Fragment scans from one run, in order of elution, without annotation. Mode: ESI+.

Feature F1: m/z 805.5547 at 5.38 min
{"Mz": [195.014, 218.198, 256.238, 289.136, 290.210, 292.153, 373.877, 380.879, 403.202, 444.145, 447.908, 458.236, 498.072, 529.390, 537.394, 538.393, 539.419, 593.396], "rel": [17, 23, 15, 15, 22, 19, 16, 18, 28, 17, 14, 16, 14, 16, 100, 28, 17, 18]}

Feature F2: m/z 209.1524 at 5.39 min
{"Mz": [57.888, 63.926, 82.901, 91.049, 98.102, 104.903, 105.070, 121.093, 123.114, 130.064, 133.098, 145.095, 148.069, 151.080, 163.153, 179.107, 194.130, 209.150], "rel": [17, 25, 23, 19, 31, 21, 25, 17, 17, 47, 18, 18, 17, 18, 18, 100, 50, 56]}

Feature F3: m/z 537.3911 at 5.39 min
{"Mz": [231.133, 232.949, 235.996, 245.146, 251.065, 261.117, 266.964, 329.103, 329.164, 388.848, 398.929, 430.836, 439.961, 441.427, 456.967, 459.886, 518.411, 537.393], "rel": [25, 36, 25, 29, 34, 30, 29, 25, 25, 26, 30, 28, 33, 39, 34, 27, 25, 100]}

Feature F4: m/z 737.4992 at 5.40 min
{"Mz": [110.030, 128.954, 152.068, 257.102, 258.928, 261.880, 318.950, 321.254, 323.254, 324.074, 341.126, 372.873, 437.191, 539.397, 682.342, 711.703, 733.403, 737.498], "rel": [20, 23, 22, 21, 23, 18, 17, 22, 22, 20, 23, 18, 29, 18, 17, 22, 20, 100]}

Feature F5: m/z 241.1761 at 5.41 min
{"Mz": [58.981, 107.085, 110.107, 116.034, 120.091, 154.065, 157.081, 163.110, 170.100, 171.105, 172.116, 177.080, 184.103, 194.065, 195.064, 197.100, 198.123, 227.147], "rel": [45, 47, 44, 40, 54, 51, 33, 33, 36, 100, 95, 48, 40, 36, 45, 45, 30, 39]}

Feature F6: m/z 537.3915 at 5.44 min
{"Mz": [158.965, 188.073, 211.095, 219.064, 234.150, 303.189, 324.834, 335.911, 394.852, 411.097, 414.790, 414.903, 424.969, 431.188, 445.270, 446.977, 512.960, 537.390], "rel": [18, 19, 22, 18, 17, 16, 18, 23, 25, 18, 21, 21, 19, 19, 18, 18, 18, 100]}

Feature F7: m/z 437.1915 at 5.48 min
{"Mz": [105.072, 120.072, 124.123, 133.060, 133.074, 135.085, 152.075, 160.026, 187.018, 202.101, 213.148, 249.915, 269.879, 310.819, 314.970, 342.860, 353.223, 437.192], "rel": [19, 19, 18, 45, 19, 21, 18, 20, 20, 25, 18, 20, 20, 19, 21, 23, 18, 100]}

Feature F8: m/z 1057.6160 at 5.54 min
{"Mz": [277.159, 279.173, 369.210, 433.199, 449.164, 467.171, 482.301, 507.234, 537.392, 538.394, 539.400, 540.388, 541.202, 543.210, 544.212, 545.202, 546.216, 633.203], "rel": [2, 2, 3, 14, 4, 3, 3, 5, 100, 30, 8, 2, 4, 73, 7, 3, 3, 4]}

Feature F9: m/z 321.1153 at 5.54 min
{"Mz": [98.973, 112.991, 114.901, 143.085, 149.009, 171.080, 173.011, 176.995, 220.072, 223.064, 232.083, 248.118, 257.054, 263.150, 287.143, 302.185, 315.101, 317.128], "rel": [68, 100, 44, 48, 50, 72, 48, 48, 46, 44, 45, 45, 44, 49, 44, 45, 50, 44]}

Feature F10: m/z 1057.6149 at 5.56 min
{"Mz": [277.150, 288.930, 343.877, 433.192, 438.830, 503.711, 513.271, 526.815, 531.260, 537.392, 538.398, 539.391, 541.692, 543.211, 543.274, 544.208, 545.208, 546.230], "rel": [2, 2, 3, 11, 3, 2, 2, 2, 2, 100, 38, 8, 3, 29, 2, 5, 5, 4]}

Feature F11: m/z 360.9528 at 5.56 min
{"Mz": [102.092, 198.973, 242.022, 250.989, 252.986, 273.995, 274.999, 275.989, 276.996, 283.269, 308.963, 343.934, 344.939, 345.930, 346.930, 347.925, 358.956, 360.953], "rel": [13, 21, 23, 20, 12, 100, 13, 31, 13, 14, 18, 60, 22, 54, 12, 22, 38, 39]}

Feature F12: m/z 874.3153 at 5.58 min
{"Mz": [100.051, 319.176, 354.096, 356.091, 358.830, 415.845, 433.198, 434.197, 470.153, 507.236, 537.388, 538.392, 542.939, 543.212, 543.298, 544.212, 545.208, 546.209], "rel": [3, 3, 5, 6, 3, 3, 15, 5, 5, 10, 5, 6, 4, 100, 3, 30, 27, 8]}

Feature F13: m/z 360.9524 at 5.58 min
{"Mz": [102.090, 123.116, 170.973, 198.972, 242.026, 273.996, 275.993, 282.959, 283.263, 284.270, 307.958, 308.962, 340.320, 341.328, 343.934, 345.929, 347.930, 360.954], "rel": [22, 22, 21, 66, 29, 100, 21, 18, 56, 21, 26, 18, 27, 21, 48, 47, 21, 21]}

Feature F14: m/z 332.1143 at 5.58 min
{"Mz": [116.009, 123.036, 123.048, 128.054, 151.114, 154.017, 155.027, 156.013, 198.059, 212.071, 213.077, 222.120, 224.076, 230.033, 246.076, 261.120, 276.055, 328.165], "rel": [17, 26, 22, 17, 16, 100, 17, 30, 20, 24, 51, 17, 19, 16, 21, 17, 25, 17]}

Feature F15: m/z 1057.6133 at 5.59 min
{"Mz": [250.180, 293.215, 369.219, 434.198, 444.867, 527.907, 537.324, 537.391, 538.395, 539.399, 543.223, 544.222, 601.135, 748.922, 820.338, 943.964, 944.007, 959.644], "rel": [9, 9, 8, 8, 8, 8, 11, 100, 34, 8, 19, 8, 10, 12, 8, 10, 8, 10]}

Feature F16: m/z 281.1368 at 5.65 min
{"Mz": [95.046, 101.949, 103.045, 103.060, 105.072, 109.061, 126.024, 133.063, 145.014, 147.962, 149.903, 160.959, 178.138, 179.104, 198.030, 217.922, 272.110, 279.162], "rel": [33, 36, 47, 45, 49, 35, 49, 100, 32, 65, 38, 41, 65, 32, 40, 37, 32, 40]}

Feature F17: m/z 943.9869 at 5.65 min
{"Mz": [180.973, 202.107, 302.877, 338.949, 368.351, 420.186, 428.794, 437.182, 475.155, 485.392, 524.815, 537.088, 537.389, 538.390, 541.222, 602.995, 819.477, 943.977], "rel": [45, 33, 42, 38, 37, 39, 36, 51, 37, 39, 44, 35, 100, 58, 32, 31, 34, 33]}

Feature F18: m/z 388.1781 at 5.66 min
{"Mz": [103.058, 123.114, 128.054, 130.063, 144.079, 145.093, 168.073, 184.168, 205.075, 217.090, 218.095, 243.088, 244.089, 245.106, 246.114, 247.112, 259.115, 356.143], "rel": [16, 16, 21, 56, 18, 17, 18, 17, 25, 25, 22, 17, 26, 100, 27, 29, 31, 16]}

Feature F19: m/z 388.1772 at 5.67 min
{"Mz": [80.961, 130.063, 136.921, 144.081, 146.858, 149.027, 167.078, 174.894, 218.090, 245.106, 246.113, 257.107, 259.125, 260.150, 279.096, 280.977, 303.189, 330.133], "rel": [29, 44, 29, 28, 31, 25, 36, 28, 25, 100, 68, 56, 37, 33, 27, 25, 25, 27]}

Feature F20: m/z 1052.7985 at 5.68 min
{"Mz": [130.055, 365.869, 430.064, 438.847, 457.895, 536.761, 537.391, 537.803, 538.265, 538.396, 539.395, 599.813, 648.839, 711.061, 740.887, 773.046, 789.743, 822.494], "rel": [5, 6, 6, 6, 6, 5, 100, 5, 5, 40, 25, 5, 5, 6, 8, 8, 5, 5]}

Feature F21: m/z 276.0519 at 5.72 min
{"Mz": [86.919, 95.048, 123.043, 126.008, 126.028, 129.072, 140.916, 141.020, 142.064, 143.813, 154.015, 155.025, 156.008, 161.075, 167.069, 170.061, 213.081, 216.081], "rel": [31, 25, 59, 25, 30, 36, 26, 26, 30, 30, 100, 34, 27, 26, 30, 25, 26, 28]}

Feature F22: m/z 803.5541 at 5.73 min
{"Mz": [177.024, 209.010, 233.085, 289.102, 289.146, 395.003, 446.821, 447.983, 452.549, 520.656, 537.389, 537.582, 538.402, 541.271, 551.908, 558.629, 705.066, 746.674], "rel": [18, 18, 20, 21, 17, 21, 23, 19, 16, 22, 100, 17, 50, 16, 18, 17, 24, 19]}

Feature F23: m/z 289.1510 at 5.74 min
{"Mz": [117.094, 129.074, 131.085, 143.084, 145.000, 147.982, 161.100, 174.137, 175.073, 179.112, 192.101, 203.106, 219.136, 233.152, 248.037, 249.182, 250.187, 272.088], "rel": [25, 25, 22, 23, 23, 24, 23, 27, 25, 26, 21, 24, 42, 25, 32, 100, 29, 23]}

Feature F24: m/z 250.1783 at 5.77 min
{"Mz": [84.036, 105.062, 107.079, 119.084, 120.083, 121.097, 124.047, 128.061, 129.020, 145.052, 148.110, 165.910, 170.105, 173.987, 176.146, 187.143, 234.147, 248.162], "rel": [40, 46, 24, 35, 34, 40, 56, 42, 48, 38, 38, 53, 51, 53, 29, 39, 51, 100]}

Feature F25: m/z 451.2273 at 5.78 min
{"Mz": [113.103, 144.007, 145.050, 231.127, 256.129, 286.880, 306.870, 314.190, 321.211, 323.122, 341.229, 364.082, 374.843, 384.184, 390.030, 394.971, 403.178, 451.226], "rel": [7, 10, 7, 7, 16, 7, 7, 7, 7, 7, 9, 7, 10, 7, 9, 7, 7, 100]}

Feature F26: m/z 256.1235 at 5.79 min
{"Mz": [79.982, 102.902, 128.059, 146.104, 164.069, 170.100, 171.102, 172.113, 184.110, 185.118, 216.093, 227.085, 227.132, 229.116, 239.083, 240.093, 241.101, 256.123], "rel": [13, 12, 12, 13, 14, 20, 43, 22, 21, 14, 12, 12, 13, 13, 29, 88, 100, 20]}

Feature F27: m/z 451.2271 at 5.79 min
{"Mz": [106.049, 207.032, 216.990, 222.821, 240.096, 266.161, 271.110, 289.123, 291.069, 341.246, 351.109, 359.241, 364.249, 384.957, 387.264, 397.773, 428.938, 451.227], "rel": [6, 6, 8, 7, 7, 6, 7, 6, 7, 8, 6, 7, 6, 7, 7, 9, 9, 100]}

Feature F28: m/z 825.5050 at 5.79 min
{"Mz": [57.976, 140.959, 227.204, 235.080, 243.140, 311.107, 341.236, 390.302, 402.794, 417.405, 533.947, 537.392, 538.395, 539.398, 539.457, 554.549, 764.592, 822.438], "rel": [4, 4, 4, 4, 4, 4, 4, 4, 4, 3, 5, 100, 40, 16, 3, 4, 3, 4]}

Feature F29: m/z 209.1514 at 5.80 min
{"Mz": [59.985, 91.049, 98.985, 109.071, 119.084, 123.046, 123.082, 125.094, 137.131, 139.011, 149.095, 153.089, 161.095, 165.127, 179.106, 193.123, 194.129, 209.152], "rel": [25, 20, 27, 20, 24, 23, 31, 20, 21, 21, 20, 23, 20, 36, 100, 23, 23, 60]}

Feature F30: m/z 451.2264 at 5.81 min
{"Mz": [140.069, 154.998, 199.169, 218.978, 280.924, 305.923, 313.006, 313.200, 320.142, 323.240, 364.204, 365.127, 374.381, 400.142, 401.166, 405.239, 436.324, 451.228], "rel": [24, 23, 19, 23, 17, 18, 20, 23, 24, 18, 17, 20, 18, 18, 17, 25, 21, 100]}

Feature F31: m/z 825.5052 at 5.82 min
{"Mz": [120.987, 160.074, 236.997, 325.161, 342.002, 439.990, 453.337, 462.922, 472.659, 482.502, 537.393, 538.405, 539.389, 539.404, 539.763, 570.319, 651.946, 757.460], "rel": [14, 12, 11, 12, 15, 12, 13, 11, 11, 10, 100, 36, 18, 24, 14, 14, 10, 12]}

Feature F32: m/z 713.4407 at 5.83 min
{"Mz": [111.038, 209.156, 218.240, 261.130, 287.147, 317.086, 331.182, 375.206, 382.874, 405.976, 407.180, 431.180, 478.162, 517.170, 525.824, 682.950, 710.462, 713.436], "rel": [20, 20, 24, 24, 20, 29, 21, 21, 20, 26, 32, 20, 24, 25, 26, 26, 22, 100]}

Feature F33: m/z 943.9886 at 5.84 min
{"Mz": [133.059, 190.895, 315.967, 325.179, 326.176, 407.171, 407.199, 424.891, 427.248, 428.247, 429.274, 475.233, 484.117, 538.196, 550.983, 561.823, 745.738, 943.975], "rel": [12, 11, 11, 25, 17, 12, 13, 13, 100, 48, 11, 11, 11, 11, 12, 11, 14, 12]}

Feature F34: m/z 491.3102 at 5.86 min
{"Mz": [99.086, 143.813, 150.023, 227.126, 254.940, 256.118, 257.149, 258.157, 272.153, 275.166, 276.161, 288.010, 288.166, 380.222, 380.733, 389.747, 421.162, 451.364], "rel": [15, 16, 17, 17, 13, 13, 100, 21, 14, 22, 19, 14, 14, 16, 21, 17, 14, 16]}

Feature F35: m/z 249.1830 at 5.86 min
{"Mz": [63.036, 121.060, 132.090, 133.066, 137.082, 147.078, 149.093, 151.009, 179.117, 185.925, 186.083, 193.119, 194.134, 203.107, 220.108, 235.150, 249.183], "rel": [40, 46, 45, 36, 52, 100, 29, 34, 31, 43, 34, 40, 49, 45, 11, 59, 40]}

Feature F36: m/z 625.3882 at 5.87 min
{"Mz": [156.072, 186.086, 211.089, 219.022, 225.144, 235.167, 307.148, 313.206, 322.060, 341.049, 341.196, 345.281, 371.234, 396.226, 495.813, 538.371, 548.365, 625.385], "rel": [37, 38, 38, 36, 43, 42, 49, 38, 36, 39, 37, 48, 37, 36, 39, 37, 38, 100]}

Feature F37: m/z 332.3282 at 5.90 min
{"Mz": [91.054, 92.061, 101.011, 121.064, 121.101, 127.014, 147.115, 149.094, 149.125, 172.031, 187.016, 205.030, 219.043, 240.271, 241.266, 269.121, 273.903, 332.328], "rel": [42, 20, 14, 26, 21, 26, 20, 31, 19, 13, 43, 14, 100, 35, 14, 16, 14, 34]}

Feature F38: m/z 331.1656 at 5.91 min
{"Mz": [47.946, 85.075, 105.072, 107.050, 121.064, 121.095, 127.017, 149.095, 159.809, 187.016, 195.020, 219.041, 220.046, 221.051, 222.046, 243.079, 266.909, 270.190], "rel": [8, 8, 12, 8, 28, 9, 17, 22, 8, 38, 8, 100, 13, 9, 9, 8, 8, 8]}

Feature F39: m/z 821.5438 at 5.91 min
{"Mz": [52.964, 163.143, 207.832, 236.961, 248.203, 288.900, 306.135, 393.975, 422.966, 423.232, 470.023, 482.660, 485.125, 489.087, 491.992, 537.393, 538.398, 539.403], "rel": [11, 8, 9, 10, 9, 10, 10, 8, 9, 10, 9, 8, 8, 8, 11, 100, 57, 14]}

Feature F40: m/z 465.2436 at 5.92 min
{"Mz": [129.992, 182.974, 209.923, 225.159, 234.990, 242.009, 245.748, 307.816, 317.122, 327.188, 331.215, 339.006, 352.131, 369.074, 385.082, 425.150, 463.320, 465.243], "rel": [17, 18, 13, 14, 15, 13, 15, 18, 15, 16, 15, 14, 14, 16, 19, 15, 15, 100]}

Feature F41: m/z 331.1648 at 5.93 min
{"Mz": [93.033, 109.003, 116.058, 121.060, 127.014, 128.022, 147.083, 149.090, 150.103, 177.814, 203.059, 219.039, 220.049, 240.269, 261.152, 271.245, 311.993, 329.229], "rel": [25, 21, 23, 21, 29, 26, 20, 26, 24, 31, 23, 100, 28, 84, 20, 25, 28, 23]}

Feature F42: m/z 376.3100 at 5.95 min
{"Mz": [91.887, 102.092, 122.096, 123.123, 124.119, 128.104, 130.069, 140.145, 156.100, 175.919, 246.051, 262.002, 274.912, 311.290, 313.193, 314.300, 324.211, 368.352], "rel": [32, 100, 34, 39, 36, 57, 31, 45, 33, 31, 41, 38, 41, 46, 39, 31, 34, 93]}

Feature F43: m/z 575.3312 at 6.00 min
{"Mz": [139.044, 162.072, 176.072, 235.945, 240.958, 242.960, 277.177, 278.178, 295.113, 299.162, 300.160, 301.167, 315.161, 317.170, 318.175, 334.143, 339.159, 532.357], "rel": [8, 8, 7, 7, 10, 8, 11, 17, 7, 100, 11, 9, 10, 11, 7, 9, 8, 7]}

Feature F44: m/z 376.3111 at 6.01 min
{"Mz": [70.011, 87.950, 102.091, 111.120, 123.116, 128.097, 131.065, 134.046, 140.152, 142.972, 155.035, 184.128, 202.107, 204.113, 311.294, 315.158, 327.246, 368.350], "rel": [37, 35, 100, 28, 62, 35, 32, 37, 30, 35, 28, 32, 51, 34, 94, 30, 35, 68]}

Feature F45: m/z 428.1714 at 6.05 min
{"Mz": [102.092, 109.100, 118.943, 120.970, 123.118, 144.956, 146.049, 169.032, 201.121, 202.110, 230.126, 267.097, 273.857, 299.100, 309.295, 311.288, 312.293, 369.351], "rel": [36, 40, 36, 35, 100, 40, 40, 36, 36, 63, 46, 35, 35, 39, 37, 67, 61, 54]}

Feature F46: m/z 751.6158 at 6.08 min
{"Mz": [65.094, 123.121, 144.095, 184.158, 202.108, 239.951, 275.110, 286.179, 302.188, 311.289, 337.910, 365.310, 367.271, 368.355, 369.354, 410.158, 538.393, 751.608], "rel": [30, 36, 25, 27, 29, 28, 24, 26, 27, 27, 27, 24, 28, 100, 33, 25, 38, 33]}

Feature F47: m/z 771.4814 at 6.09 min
{"Mz": [199.088, 214.116, 230.105, 231.096, 243.119, 259.107, 307.174, 321.093, 331.179, 339.881, 370.142, 388.962, 506.288, 537.389, 585.760, 599.365, 685.363, 771.485], "rel": [6, 12, 6, 6, 8, 7, 7, 7, 7, 8, 6, 7, 8, 13, 6, 6, 13, 100]}

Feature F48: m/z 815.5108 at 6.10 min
{"Mz": [207.938, 239.951, 259.120, 270.973, 316.038, 374.162, 436.199, 442.193, 507.188, 533.887, 537.393, 538.388, 539.371, 575.559, 615.330, 656.604, 807.064, 815.505], "rel": [12, 13, 12, 12, 14, 14, 16, 15, 13, 13, 54, 14, 12, 19, 20, 14, 13, 100]}

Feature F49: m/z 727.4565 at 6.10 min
{"Mz": [201.101, 202.082, 214.119, 243.115, 246.098, 278.896, 292.143, 298.983, 331.186, 339.254, 347.163, 366.155, 463.269, 593.032, 642.341, 644.359, 685.449, 727.458], "rel": [7, 8, 9, 8, 7, 6, 9, 7, 9, 9, 7, 9, 7, 7, 7, 8, 7, 100]}

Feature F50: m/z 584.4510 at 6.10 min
{"Mz": [95.085, 109.105, 112.942, 123.116, 145.051, 158.955, 184.201, 269.092, 283.258, 291.221, 309.778, 311.272, 340.320, 341.324, 342.344, 347.230, 367.338, 445.913], "rel": [31, 34, 42, 28, 28, 28, 37, 28, 99, 26, 38, 27, 100, 30, 34, 29, 26, 28]}

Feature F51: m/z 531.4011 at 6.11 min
{"Mz": [103.056, 104.994, 129.998, 130.068, 132.984, 150.970, 159.005, 160.076, 180.187, 234.845, 256.089, 257.108, 259.122, 260.198, 263.199, 287.204, 291.320, 401.828], "rel": [27, 29, 40, 100, 29, 29, 28, 27, 29, 32, 33, 34, 34, 33, 29, 31, 40, 29]}

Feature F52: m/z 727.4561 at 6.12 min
{"Mz": [128.959, 144.964, 155.067, 157.953, 171.061, 211.127, 234.872, 235.010, 287.173, 363.031, 375.194, 413.242, 419.167, 463.245, 625.891, 641.347, 655.357, 727.456], "rel": [4, 3, 3, 4, 3, 3, 3, 4, 4, 4, 3, 4, 4, 5, 3, 4, 3, 100]}

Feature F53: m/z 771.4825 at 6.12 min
{"Mz": [155.064, 215.096, 261.181, 274.143, 294.939, 331.178, 335.124, 360.834, 404.273, 416.888, 483.175, 582.657, 615.434, 645.340, 685.406, 733.349, 742.556, 771.484], "rel": [7, 6, 8, 7, 7, 7, 7, 6, 7, 7, 7, 7, 7, 6, 7, 7, 7, 100]}

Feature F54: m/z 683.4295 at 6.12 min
{"Mz": [119.066, 156.072, 157.083, 200.094, 215.128, 243.118, 292.990, 331.157, 334.133, 340.310, 346.885, 347.170, 419.191, 440.215, 597.320, 598.317, 665.230, 683.431], "rel": [5, 7, 5, 6, 5, 5, 5, 6, 5, 5, 5, 5, 5, 5, 7, 5, 6, 100]}

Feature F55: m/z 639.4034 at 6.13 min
{"Mz": [102.054, 111.040, 143.062, 145.098, 169.086, 225.153, 232.084, 287.133, 303.147, 361.178, 381.213, 387.186, 387.213, 404.193, 553.308, 629.282, 637.381, 639.407], "rel": [15, 12, 15, 13, 13, 13, 12, 14, 14, 15, 13, 13, 12, 14, 17, 17, 13, 100]}

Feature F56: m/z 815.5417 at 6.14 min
{"Mz": [256.908, 301.141, 302.136, 303.061, 314.356, 315.988, 322.082, 332.328, 352.707, 370.207, 412.293, 469.855, 498.863, 536.936, 537.393, 538.396, 539.392, 540.399], "rel": [1, 4, 1, 1, 1, 1, 1, 1, 1, 1, 1, 1, 1, 1, 100, 37, 13, 2]}

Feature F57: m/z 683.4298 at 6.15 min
{"Mz": [140.076, 245.093, 259.111, 276.161, 277.966, 283.921, 403.234, 405.006, 405.159, 597.321, 598.333, 600.252, 611.336, 623.201, 647.481, 654.148, 680.468, 683.432], "rel": [3, 3, 4, 3, 3, 4, 3, 3, 3, 6, 6, 3, 4, 3, 3, 3, 4, 100]}

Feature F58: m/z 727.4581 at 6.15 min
{"Mz": [111.045, 121.066, 134.085, 199.092, 271.897, 282.892, 287.150, 300.872, 317.178, 334.931, 340.325, 374.824, 449.231, 463.260, 601.291, 657.160, 660.414, 727.459], "rel": [12, 7, 8, 7, 7, 10, 7, 7, 8, 8, 11, 7, 7, 12, 13, 7, 8, 100]}

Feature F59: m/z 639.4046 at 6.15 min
{"Mz": [152.144, 177.120, 184.214, 199.090, 259.116, 273.105, 279.051, 301.139, 331.190, 347.805, 361.190, 362.196, 391.186, 539.272, 553.291, 567.316, 607.633, 639.406], "rel": [4, 4, 3, 5, 4, 4, 5, 9, 4, 3, 14, 4, 5, 3, 13, 4, 5, 100]}

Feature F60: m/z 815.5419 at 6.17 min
{"Mz": [52.997, 153.187, 218.125, 246.088, 294.905, 301.140, 428.926, 461.061, 476.744, 507.861, 522.739, 528.314, 537.392, 538.397, 539.398, 540.392, 543.528, 688.041], "rel": [2, 2, 2, 2, 2, 8, 2, 4, 2, 2, 3, 3, 100, 47, 13, 4, 2, 3]}

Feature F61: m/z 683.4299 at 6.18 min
{"Mz": [113.057, 133.064, 155.061, 156.092, 158.917, 177.120, 224.142, 245.090, 273.087, 287.065, 295.185, 340.311, 347.157, 407.212, 425.191, 584.898, 597.342, 683.432], "rel": [8, 9, 10, 10, 11, 9, 9, 8, 9, 8, 10, 30, 8, 9, 9, 10, 8, 100]}

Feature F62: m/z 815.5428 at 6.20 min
{"Mz": [189.046, 261.963, 275.146, 301.139, 305.843, 306.173, 346.370, 369.206, 412.830, 416.198, 477.844, 514.318, 535.365, 537.392, 538.274, 538.396, 539.396, 540.399], "rel": [5, 5, 5, 9, 5, 5, 6, 6, 6, 5, 6, 6, 6, 100, 5, 63, 23, 6]}

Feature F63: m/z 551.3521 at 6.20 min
{"Mz": [142.060, 154.067, 207.966, 209.148, 261.040, 261.155, 262.885, 287.148, 292.003, 311.297, 321.935, 381.773, 426.211, 442.176, 443.651, 465.243, 479.257, 551.352], "rel": [12, 6, 6, 7, 6, 6, 7, 8, 6, 8, 7, 7, 7, 7, 6, 15, 12, 100]}

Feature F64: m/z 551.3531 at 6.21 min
{"Mz": [113.050, 156.074, 167.110, 171.059, 186.080, 196.231, 199.094, 215.087, 265.960, 287.144, 288.937, 290.163, 313.176, 349.853, 465.245, 466.241, 524.264, 551.354], "rel": [3, 5, 4, 6, 6, 4, 6, 5, 4, 3, 3, 4, 8, 4, 4, 4, 3, 100]}

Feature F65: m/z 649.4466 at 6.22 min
{"Mz": [124.072, 127.036, 235.068, 259.113, 259.136, 274.176, 276.104, 288.757, 307.861, 385.187, 402.183, 481.255, 488.110, 502.394, 522.775, 537.389, 644.476, 649.447], "rel": [5, 5, 6, 5, 6, 4, 5, 4, 5, 5, 5, 4, 4, 5, 5, 8, 4, 100]}

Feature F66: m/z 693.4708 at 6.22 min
{"Mz": [142.069, 152.107, 167.895, 227.054, 248.938, 259.127, 275.192, 309.281, 325.721, 326.980, 385.158, 403.158, 410.150, 412.026, 413.267, 475.103, 579.970, 693.473], "rel": [17, 17, 18, 14, 15, 15, 16, 16, 17, 16, 15, 16, 16, 18, 15, 15, 14, 100]}

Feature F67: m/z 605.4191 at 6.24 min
{"Mz": [144.959, 235.920, 312.946, 350.136, 386.461, 415.702, 437.225, 438.240, 458.854, 471.673, 492.667, 510.128, 511.788, 537.410, 565.154, 594.317, 603.460, 605.421], "rel": [3, 3, 3, 3, 4, 3, 7, 4, 3, 4, 3, 3, 3, 3, 3, 3, 3, 100]}

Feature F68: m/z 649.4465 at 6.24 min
{"Mz": [147.078, 202.991, 276.015, 278.962, 306.128, 315.182, 316.912, 334.938, 354.099, 454.774, 488.123, 534.319, 537.400, 546.613, 586.092, 587.423, 607.235, 649.446], "rel": [19, 17, 21, 21, 14, 18, 23, 20, 19, 16, 18, 15, 19, 21, 20, 17, 15, 100]}

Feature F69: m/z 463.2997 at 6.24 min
{"Mz": [111.038, 112.047, 121.001, 127.038, 151.156, 180.005, 216.989, 238.830, 321.974, 325.872, 337.149, 338.689, 365.131, 367.962, 377.184, 417.291, 441.678, 463.298], "rel": [11, 12, 13, 21, 9, 10, 14, 9, 10, 10, 12, 12, 10, 13, 9, 11, 10, 100]}

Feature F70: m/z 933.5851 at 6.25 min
{"Mz": [228.255, 331.697, 369.215, 371.176, 376.309, 377.186, 381.151, 407.140, 419.182, 420.177, 420.194, 420.292, 421.199, 422.196, 537.393, 538.386, 572.354, 685.141], "rel": [18, 14, 20, 14, 13, 17, 14, 16, 56, 16, 14, 15, 13, 14, 100, 52, 15, 18]}

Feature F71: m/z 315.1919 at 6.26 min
{"Mz": [92.953, 119.088, 120.083, 126.952, 144.965, 167.079, 184.858, 198.972, 219.170, 220.170, 234.992, 235.862, 253.000, 262.063, 279.738, 290.149, 307.158, 313.228], "rel": [31, 27, 25, 32, 45, 32, 32, 39, 34, 27, 100, 25, 26, 28, 28, 25, 44, 25]}

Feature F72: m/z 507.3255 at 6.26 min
{"Mz": [46.917, 147.114, 155.070, 170.183, 171.067, 221.059, 245.274, 287.150, 290.146, 317.746, 365.313, 372.151, 372.788, 376.039, 381.174, 421.252, 462.772, 507.328], "rel": [8, 7, 8, 7, 8, 7, 6, 8, 6, 6, 6, 8, 7, 7, 12, 6, 8, 100]}

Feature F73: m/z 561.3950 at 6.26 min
{"Mz": [201.047, 243.109, 249.151, 262.976, 267.153, 286.145, 295.185, 317.051, 349.086, 366.859, 375.256, 393.208, 394.192, 399.855, 423.289, 479.189, 488.246, 561.394], "rel": [4, 4, 5, 4, 4, 4, 4, 4, 4, 5, 4, 6, 4, 4, 6, 4, 4, 100]}

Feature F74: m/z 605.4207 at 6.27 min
{"Mz": [123.116, 144.081, 145.105, 172.933, 192.068, 234.074, 274.915, 282.127, 285.160, 312.184, 313.185, 315.190, 316.192, 417.128, 451.220, 486.120, 486.247, 605.422], "rel": [14, 12, 12, 15, 11, 12, 14, 14, 14, 11, 13, 100, 22, 12, 11, 12, 12, 67]}

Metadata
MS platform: maXis
Study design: A library of known pharmacologically active compounds was pooled by plate row and analysed by LC-MS/MS to build reference spectra for a spectral library. Each run holds a pool of compounds from one library stock plate, with no biological comparison.
Run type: standard
Extract: methanol
Dose: 10 µM
Data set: NIH Pharmacologically Active Library
